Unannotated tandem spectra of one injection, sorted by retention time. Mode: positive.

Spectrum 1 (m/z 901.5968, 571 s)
<peaks>
87.0439 12%
203.1276 4%
878.6050 8%
879.1016 8%
879.6000 5%
880.0936 3%
899.1202 30%
899.2709 3%
899.6220 43%
901.5992 100%
</peaks>

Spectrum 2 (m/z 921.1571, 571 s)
<peaks>
99.0794 45%
117.0896 100%
175.1307 74%
233.1713 41%
244.1652 55%
302.2077 71%
331.2282 46%
389.2540 42%
447.2946 44%
917.1193 43%
</peaks>

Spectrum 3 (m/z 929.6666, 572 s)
<peaks>
175.1331 15%
233.1762 20%
447.2921 15%
563.3741 16%
621.4194 13%
679.4662 21%
737.4992 20%
795.5432 16%
928.1531 22%
929.6691 100%
</peaks>

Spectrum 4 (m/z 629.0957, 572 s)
<peaks>
81.0302 4%
117.0904 6%
186.1236 7%
267.1798 4%
389.2523 4%
625.4973 10%
626.5011 11%
627.4362 4%
627.5004 7%
629.0937 100%
</peaks>

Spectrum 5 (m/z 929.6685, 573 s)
<peaks>
99.0812 14%
117.0922 19%
175.1312 17%
389.2520 25%
447.2894 16%
563.3781 21%
679.4575 25%
737.5064 17%
795.5336 16%
929.6705 100%
</peaks>

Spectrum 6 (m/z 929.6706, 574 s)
<peaks>
101.0954 12%
117.0876 13%
175.1322 13%
389.2506 19%
505.3339 15%
563.3730 15%
621.4163 20%
737.5022 21%
795.5488 16%
929.6686 100%
</peaks>

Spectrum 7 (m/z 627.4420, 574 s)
<peaks>
117.0887 26%
215.1436 10%
215.1670 10%
247.8301 26%
302.2116 10%
317.1742 18%
389.2600 10%
525.3427 10%
621.4194 16%
625.5012 100%
</peaks>

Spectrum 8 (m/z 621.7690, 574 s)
<peaks>
117.0909 29%
175.1339 41%
215.1470 37%
247.8323 36%
286.8574 29%
409.2723 34%
438.2892 33%
447.2924 39%
619.3676 100%
619.4455 34%
</peaks>

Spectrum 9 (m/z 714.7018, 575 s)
<peaks>
215.2208 4%
229.2027 4%
321.3196 5%
339.3326 9%
414.3784 100%
415.3819 33%
432.3909 3%
696.6883 5%
711.6740 12%
712.6729 7%
</peaks>

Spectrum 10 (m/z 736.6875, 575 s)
<peaks>
179.0992 2%
454.3761 2%
661.6423 5%
689.5661 4%
733.6437 8%
734.1341 5%
734.6252 3%
734.6527 3%
734.9448 3%
736.6866 100%
</peaks>

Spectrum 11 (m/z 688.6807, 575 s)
<peaks>
339.3304 24%
401.3041 27%
402.3108 12%
414.3773 100%
415.3811 36%
647.4901 17%
685.5662 22%
685.6262 23%
686.5759 12%
686.6318 20%
</peaks>

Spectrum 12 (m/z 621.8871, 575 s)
<peaks>
81.0457 55%
117.1133 71%
186.1595 56%
227.2437 40%
247.8794 76%
267.2281 40%
389.3246 43%
447.3742 40%
619.4844 100%
619.5404 51%
</peaks>

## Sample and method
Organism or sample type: Homo sapiens
Acquired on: maXis
Study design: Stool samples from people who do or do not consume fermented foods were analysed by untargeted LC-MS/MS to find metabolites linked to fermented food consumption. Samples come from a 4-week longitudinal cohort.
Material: feces
Study: Danone fermentation study
